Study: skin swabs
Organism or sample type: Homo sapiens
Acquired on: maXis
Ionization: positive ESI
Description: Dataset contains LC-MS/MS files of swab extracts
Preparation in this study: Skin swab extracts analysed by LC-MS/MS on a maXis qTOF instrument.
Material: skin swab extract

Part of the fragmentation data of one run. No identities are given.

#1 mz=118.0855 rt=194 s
95.0313|26
118.0852|100

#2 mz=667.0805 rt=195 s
121.0737|14
250.9063|14
392.1717|14
415.9663|17
475.9832|20
528.2888|13
622.0320|100
622.1010|13
623.0532|19
657.3607|13

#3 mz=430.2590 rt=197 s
104.0790|48
133.0853|100
175.0958|21
177.1082|45
178.1140|30
207.1171|22
221.1328|19
228.1160|22
326.9839|19
336.1059|19

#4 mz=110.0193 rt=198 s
77.9946|16
88.5099|11
89.5050|76
90.5277|16
98.5121|100
98.7056|8
110.0185|50

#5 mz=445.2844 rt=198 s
89.0597|59
131.0747|22
133.0818|65
177.1113|22
205.1418|25
233.0852|20
419.2300|22
427.2889|100
429.1909|19
439.2523|29

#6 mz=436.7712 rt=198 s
89.0569|39
102.0646|21
103.0382|19
133.0860|100
177.1159|60
221.1378|47
307.1427|21
317.7041|20
435.2162|20
435.2483|21

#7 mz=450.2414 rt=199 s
89.0568|69
133.0868|100
193.0464|80
194.0487|100
212.8940|45
232.1283|43
237.0736|57
431.1878|89
434.0616|44
447.7513|45

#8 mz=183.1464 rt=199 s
97.9659|9
100.9305|6
113.9671|12
141.9380|8
141.9555|8
156.1371|100
156.1853|4
157.1373|25
159.9667|14
183.1485|54

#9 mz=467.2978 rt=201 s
133.0857|100
161.1302|41
166.0886|33
177.1166|38
276.1561|72
318.1941|32
327.2008|34
359.2228|50
458.7926|74
465.2639|52

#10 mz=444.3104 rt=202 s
95.0884|28
147.1024|33
191.1079|30
203.0740|34
205.1179|34
205.1385|32
207.1443|30
293.1985|42
427.2888|100
428.2967|61

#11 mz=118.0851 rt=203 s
77.0183|14
118.0859|100

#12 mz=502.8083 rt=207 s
89.0596|86
103.0400|23
117.0934|24
133.0851|100
208.1331|21
221.1348|27
252.1708|21
333.0667|36
485.2990|61
502.8139|32

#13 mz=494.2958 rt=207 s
133.0832|100
155.1112|29
193.0529|27
199.1183|38
221.1281|26
265.1555|29
338.0258|30
476.2415|27
487.7537|28
494.2951|51

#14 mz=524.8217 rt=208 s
89.0550|29
133.0844|100
177.1104|76
178.1134|32
221.1388|41
243.1534|21
254.1401|20
317.6937|23
467.1843|20
523.2756|30

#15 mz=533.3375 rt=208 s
89.0599|48
133.0867|100
177.1110|52
193.0495|94
342.2004|25
515.3435|96
519.2405|76
520.2593|24
524.8286|41
527.3008|67

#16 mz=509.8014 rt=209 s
103.0345|21
184.0970|22
220.1649|21
237.1104|19
259.0868|22
307.1752|26
331.9707|29
464.7175|24
507.2754|100
508.2764|27

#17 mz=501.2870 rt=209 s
103.0337|57
133.0915|60
133.1077|52
175.0945|59
177.1167|76
214.1280|59
221.1305|59
347.0943|57
485.2918|100
498.7432|63

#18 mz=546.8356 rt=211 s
89.0623|45
133.0856|84
155.1031|31
177.1142|84
193.0479|64
221.1407|36
265.1681|100
270.0655|29
545.0306|33
545.2806|42

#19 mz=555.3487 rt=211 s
162.0176|37
177.1099|56
332.2198|36
439.3105|35
474.7606|39
546.8425|100
547.3293|35
549.3089|48
552.3088|51
555.3526|74

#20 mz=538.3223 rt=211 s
133.1125|59
177.1140|100
221.1413|90
228.1153|47
271.2256|46
325.1263|93
375.1694|47
519.2488|41
536.2350|44
538.3281|86

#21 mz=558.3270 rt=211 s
87.0519|32
133.0820|100
147.1005|58
177.1070|95
183.1346|27
263.0580|29
352.1816|28
353.2165|25
389.2570|27
558.3273|25

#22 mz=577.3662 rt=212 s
133.0850|83
177.1136|100
193.0499|60
237.0739|40
559.3615|43
563.2687|70
568.8079|32
568.8499|82
569.3524|55
577.3639|48

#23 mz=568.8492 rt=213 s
87.0465|20
103.0394|23
107.0727|22
133.0881|100
145.0852|23
177.1090|47
265.1675|34
370.2039|24
397.2364|31
568.8434|25

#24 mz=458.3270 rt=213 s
103.0758|20
104.0801|37
177.1052|20
205.1432|23
282.1590|19
389.2155|21
393.2014|19
441.3053|100
442.3106|46
458.3276|67

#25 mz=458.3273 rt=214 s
103.0751|41
118.0946|15
133.0854|17
147.0973|20
205.1430|31
249.1796|15
265.1840|14
441.3043|100
442.3073|18
458.3275|57

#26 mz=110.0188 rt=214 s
89.7009|3
98.5119|100
110.0173|25

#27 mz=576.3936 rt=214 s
89.0587|86
103.0402|73
133.0863|63
221.1374|54
237.0673|65
309.2506|48
559.3748|36
568.8367|48
574.7959|37
576.3981|100

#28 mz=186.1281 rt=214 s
98.9611|58
105.9361|44
125.9822|54
127.9749|18
128.9535|30
143.0900|47
145.1041|100
145.8695|8
163.1098|81
167.0811|42

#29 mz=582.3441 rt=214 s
89.0605|84
133.0862|100
134.0920|38
177.1157|88
221.1355|41
325.1276|53
419.7478|37
441.2632|31
450.0702|30
575.8358|32

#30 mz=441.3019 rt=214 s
103.0775|28
117.0890|30
147.1040|44
205.1492|49
246.9158|34
319.2011|40
343.0553|26
383.2567|30
397.2979|28
441.3065|100

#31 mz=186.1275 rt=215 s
75.0247|8
127.0916|41
143.9552|15
145.1042|90
163.1180|100
164.1184|12
169.1269|22
186.1278|59

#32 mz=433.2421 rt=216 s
117.0283|17
129.0515|17
228.1237|54
229.1218|28
230.7403|17
289.0975|17
306.1602|18
376.2099|18
415.1617|18
433.2376|100

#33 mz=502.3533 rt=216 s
89.0532|39
103.0736|29
133.0866|100
263.1820|42
417.0491|32
427.2924|32
482.5694|35
485.3335|38
486.3342|46
500.3188|52

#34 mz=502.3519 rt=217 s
104.0765|28
161.1137|32
174.8743|26
182.0861|23
228.1181|21
243.1292|23
369.2630|28
463.2606|25
485.3345|100
486.3297|47

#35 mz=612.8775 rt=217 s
89.0594|49
133.0842|100
177.1116|43
221.1443|20
228.1166|24
265.1605|27
333.0490|19
512.6907|30
605.3527|19
611.2407|20

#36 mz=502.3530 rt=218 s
103.0730|18
133.0831|32
147.1025|47
177.1168|15
243.1531|14
351.2303|15
485.3306|78
486.3374|18
500.3519|14
502.3587|100

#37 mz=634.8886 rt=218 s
89.0584|52
103.0349|31
133.0832|51
177.1078|100
193.0454|62
264.1537|31
341.1381|32
613.8808|44
626.8960|35
634.8863|97

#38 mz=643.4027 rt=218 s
133.0847|100
133.1091|36
143.0716|32
177.1114|47
227.0927|32
459.2820|51
634.8936|47
635.3770|73
640.3022|33
643.4001|83

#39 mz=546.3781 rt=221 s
87.0392|23
161.1252|18
191.1282|39
235.1523|19
281.2239|20
341.1790|19
526.9863|36
529.3549|69
530.3592|23
546.3759|100

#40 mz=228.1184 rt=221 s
163.1096|11
181.1262|25
213.1142|15
228.1158|100

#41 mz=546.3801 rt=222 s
87.0431|16
89.0619|13
103.0751|15
133.0872|15
147.1000|20
395.2639|20
481.2637|14
529.3596|63
541.9869|14
546.3833|100

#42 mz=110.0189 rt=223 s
81.5191|15
89.0068|24
89.5053|25
89.7497|2
98.5099|100
101.7218|4
102.0333|19
110.0205|51

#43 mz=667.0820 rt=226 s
118.0886|8
202.0918|12
292.9319|7
389.1817|7
457.9809|9
526.0451|9
622.0284|100
623.0290|17
629.9813|10
631.4949|14

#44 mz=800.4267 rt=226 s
193.0487|72
228.1215|24
237.0773|22
281.1020|13
295.0157|13
583.8232|15
677.3427|14
683.1846|15
784.3690|13
800.4200|100

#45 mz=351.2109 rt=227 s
96.0919|21
173.1215|29
213.1559|21
272.1800|18
275.1656|100
286.1532|20
289.2765|19
315.1895|52
333.2039|51
335.0688|19

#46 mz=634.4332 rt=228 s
101.0588|17
147.1018|19
191.1238|25
192.8432|19
197.1227|17
265.1600|19
488.1532|18
617.4197|33
632.3891|19
634.4277|100

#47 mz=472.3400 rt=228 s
129.0914|31
193.0500|43
219.1519|38
228.1212|34
229.1703|32
312.2128|40
455.2864|57
455.3225|62
456.3214|46
472.3415|100

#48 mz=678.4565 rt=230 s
177.1113|22
234.1636|21
348.1561|20
393.0928|19
404.9886|20
422.1019|20
618.9374|20
661.4324|29
676.4561|35
678.4540|100

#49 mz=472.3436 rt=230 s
137.1284|28
185.0332|30
228.1199|22
275.1405|20
332.1246|21
335.2388|24
356.1723|27
379.2623|24
431.9422|28
472.3453|100

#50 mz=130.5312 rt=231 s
102.0114|72
110.0180|100

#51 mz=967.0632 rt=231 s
229.9231|6
453.9464|6
454.9461|5
458.9398|5
545.9631|7
677.9720|6
789.9867|6
920.2292|6
922.0049|100
923.0179|19

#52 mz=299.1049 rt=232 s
158.0619|11
164.9234|8
167.1400|10
199.1476|8
201.1308|11
254.0429|8
266.1813|9
283.1700|18
297.2383|8
299.1079|100

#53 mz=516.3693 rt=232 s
101.0587|19
161.1159|42
199.1159|21
203.1838|22
268.0728|26
297.0361|20
499.3477|100
500.3488|32
514.3535|23
516.3762|63

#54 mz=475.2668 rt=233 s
177.1155|61
193.0503|100
237.0796|28
270.1281|33
281.1172|44
289.1895|30
438.7128|30
448.1939|32
450.8328|26
471.0943|29

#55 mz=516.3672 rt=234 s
173.1162|47
188.1170|45
205.1402|54
270.9916|48
307.2052|59
321.2332|51
394.6622|52
498.3255|49
499.3395|98
500.3481|100

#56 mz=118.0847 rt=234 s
118.0860|100

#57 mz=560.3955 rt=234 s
103.1033|18
124.0933|25
205.1425|21
219.1240|20
237.0702|17
263.1827|17
311.1897|17
470.4491|19
543.3677|38
560.3986|100

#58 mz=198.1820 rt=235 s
95.0874|10
116.9766|6
135.1151|12
153.0510|6
157.9970|6
198.1853|100

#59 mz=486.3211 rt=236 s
87.0469|47
99.0768|45
193.0848|40
215.0042|51
219.1435|50
263.1519|44
331.1217|57
453.2742|38
469.3090|66
486.3214|100

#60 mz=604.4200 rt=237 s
133.0849|49
161.1158|31
167.0914|20
191.1259|21
276.1862|17
317.1094|17
451.1175|17
587.3990|24
588.3936|36
604.4242|100

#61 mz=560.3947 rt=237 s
117.0555|26
131.0649|21
190.0728|26
191.1250|26
324.0781|22
364.1946|27
508.9937|23
543.3752|69
544.3849|27
560.4008|100

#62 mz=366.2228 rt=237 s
145.1004|19
233.1200|28
260.1633|61
321.9667|22
324.1623|20
325.0562|22
331.1567|20
331.1913|41
347.1978|22
348.2138|100

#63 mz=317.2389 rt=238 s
85.0667|6
146.0857|3
183.1189|4
198.1827|100
199.1837|6
200.1917|4
253.1931|6
264.0874|4
271.2346|5
301.2851|5

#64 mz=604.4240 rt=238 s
133.0868|35
228.1201|26
231.1460|17
269.1415|17
321.1561|16
473.0843|17
587.3980|42
601.9782|18
602.3741|40
604.4300|100

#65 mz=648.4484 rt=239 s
204.1213|8
212.1999|8
213.1309|8
308.1792|9
339.6685|9
567.1739|9
631.3704|11
631.4235|12
645.3815|14
648.4531|100

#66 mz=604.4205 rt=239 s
114.0508|100
170.8640|89
251.1537|71
333.1878|75
347.0923|64
353.9203|71
393.2733|91
403.1642|73
416.9562|86
602.3979|83

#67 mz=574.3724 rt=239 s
108.0875|23
117.0525|38
193.0539|30
237.1377|27
287.1048|22
361.2072|22
436.1041|23
440.2833|22
483.2776|22
574.3755|100

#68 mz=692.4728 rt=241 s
89.0586|14
133.0864|22
177.1109|12
243.1472|12
293.2140|12
331.1199|10
577.1627|10
675.4479|15
690.3773|15
692.4772|100

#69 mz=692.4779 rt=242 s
103.0796|15
117.0910|14
133.0851|31
177.1072|26
205.1407|15
240.1098|15
342.9164|15
471.1015|20
481.0266|16
692.4791|100

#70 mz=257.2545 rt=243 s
165.0665|3
185.0135|6
195.1711|7
211.0865|7
212.1993|46
213.2062|13
216.8215|1
221.1513|4
239.1445|6
257.2572|100

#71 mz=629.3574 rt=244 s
144.0696|33
193.0540|86
237.0761|100
281.0961|37
295.1748|32
328.1422|33
451.0795|32
477.1260|33
569.3777|31
629.3584|87

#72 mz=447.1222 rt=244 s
145.0924|40
149.0198|58
193.0492|73
194.0537|31
237.0738|68
339.1274|30
385.0988|30
429.1203|100
430.1134|30
444.8972|33

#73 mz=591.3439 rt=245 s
105.0674|2
177.1113|2
191.0838|3
204.0943|2
207.1128|2
218.1087|1
233.1320|10
243.1464|2
278.1891|100
279.1931|23

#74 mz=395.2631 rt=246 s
116.9740|13
118.0869|100
133.0861|20
167.1094|20
278.1872|10
279.0617|11
285.1746|11
311.9905|16
312.7881|10
393.2246|20

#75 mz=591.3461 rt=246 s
89.0601|9
133.0857|14
178.1139|6
188.1018|4
221.1366|4
233.1345|6
243.1502|6
278.1884|100
279.1911|26
280.1982|5

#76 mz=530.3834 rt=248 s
117.0919|100
131.0688|73
133.0844|67
144.0243|69
149.0272|65
264.1833|68
265.1400|64
309.0013|84
513.3602|75
528.3156|69

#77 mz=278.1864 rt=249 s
105.0681|4
117.0709|7
149.0294|3
191.0846|5
193.1028|4
205.0981|5
218.1107|3
233.1343|14
234.1301|3
278.1896|100

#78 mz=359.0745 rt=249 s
133.0838|11
149.0243|36
169.1258|10
193.0489|100
194.0575|27
231.2113|9
313.1927|10
341.0652|16
341.2152|10
357.2154|10

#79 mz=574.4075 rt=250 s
103.0732|82
133.0811|48
161.1202|52
297.2439|40
353.8119|38
367.1611|36
522.1025|36
557.3867|100
572.4166|40
574.4118|80

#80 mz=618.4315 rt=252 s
103.0398|25
112.0594|22
133.0942|31
161.1191|28
228.1212|49
269.9382|23
290.9351|22
539.9978|28
601.4131|38
618.4403|100

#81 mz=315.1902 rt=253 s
133.1047|10
159.0825|10
181.0999|11
200.1472|16
227.1414|13
228.2265|11
255.1717|10
265.1789|12
284.2916|10
315.1915|100

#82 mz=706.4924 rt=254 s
103.0722|15
133.0893|35
147.0992|20
161.1166|18
203.1257|16
269.8396|16
342.2050|18
645.0273|15
684.3872|15
706.4911|100

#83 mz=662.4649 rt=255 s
133.0853|22
191.1201|18
199.1237|21
293.1964|28
400.2373|20
409.2912|18
425.1994|19
468.7654|22
622.0194|22
662.4614|100

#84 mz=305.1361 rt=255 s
101.0695|15
137.1328|14
159.0627|20
199.0730|14
203.0821|17
241.1212|21
245.0941|12
259.1335|13
287.1171|13
305.1367|100

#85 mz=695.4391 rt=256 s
249.1161|12
341.2119|26
357.1602|11
359.2157|100
360.2277|21
361.1414|12
411.9733|10
417.0675|13
588.2516|12
692.5051|10

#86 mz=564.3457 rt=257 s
133.0859|24
177.1149|27
193.0478|26
221.1380|20
228.0255|19
228.1209|100
229.1186|24
251.1158|27
359.2090|25
440.7331|21

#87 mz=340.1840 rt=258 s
177.1281|9
189.1373|9
215.1720|10
228.0300|8
299.1585|100
300.1610|13
303.2042|9
317.1728|15
321.1957|9
340.1832|24

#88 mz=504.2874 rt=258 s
141.9549|9
223.1708|11
227.1111|8
228.1175|100
238.0856|8
263.1122|11
277.1727|10
410.9524|8
469.2699|9
502.3231|9

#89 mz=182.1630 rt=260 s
97.9682|38
113.9641|27
137.1345|13
140.0456|14
141.9589|100
156.1390|13
159.9714|25
182.1662|14

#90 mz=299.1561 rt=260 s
139.0776|55
175.0655|40
239.2489|52
252.2419|59
253.1989|41
275.8493|45
276.1204|42
297.1612|51
297.1870|100
299.1523|73

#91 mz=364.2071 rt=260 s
162.1073|27
184.1010|17
223.1138|17
255.1724|60
301.1768|23
316.1968|100
333.1999|20
334.2263|38
348.2567|19
364.2064|28

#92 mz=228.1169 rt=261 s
101.9647|17
105.0675|13
160.0722|13
175.1430|25
176.1496|30
186.9586|18
197.1100|16
228.1183|100

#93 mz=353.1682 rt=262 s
163.1442|28
201.1609|27
259.1738|27
287.1962|28
289.0702|30
289.2083|41
297.1795|37
315.1981|33
333.1968|26
353.1662|100

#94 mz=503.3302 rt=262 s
177.1188|76
227.1174|75
296.8107|76
299.3186|85
301.1694|80
328.2205|100
465.2689|74
482.7195|78
487.2852|75
495.2377|73

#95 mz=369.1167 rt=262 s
147.1170|50
228.1195|51
241.1961|51
259.1242|88
287.2059|47
305.0745|100
323.0768|86
325.0813|39
343.0404|41
367.2147|41

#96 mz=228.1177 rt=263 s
96.0880|22
149.0276|14
175.1494|11
187.1167|15
209.1501|15
228.1171|100

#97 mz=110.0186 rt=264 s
87.0025|31
90.0060|23
99.0082|56
110.0219|100

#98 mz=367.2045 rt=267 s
219.1728|46
223.1438|35
233.1229|41
251.1313|55
253.1981|32
285.1862|44
331.2024|92
333.1964|32
349.2028|100
365.1811|38

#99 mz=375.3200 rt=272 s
264.1624|7
270.2422|100
271.2423|8
293.1989|9
295.2109|13
300.2827|12
357.2073|7
359.2065|9
373.1851|14
375.3173|55

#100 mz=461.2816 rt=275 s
129.0913|8
191.1266|5
226.2145|100
227.2195|29
249.1654|5
270.2403|60
284.2187|7
328.2479|68
329.2452|13
461.2820|10
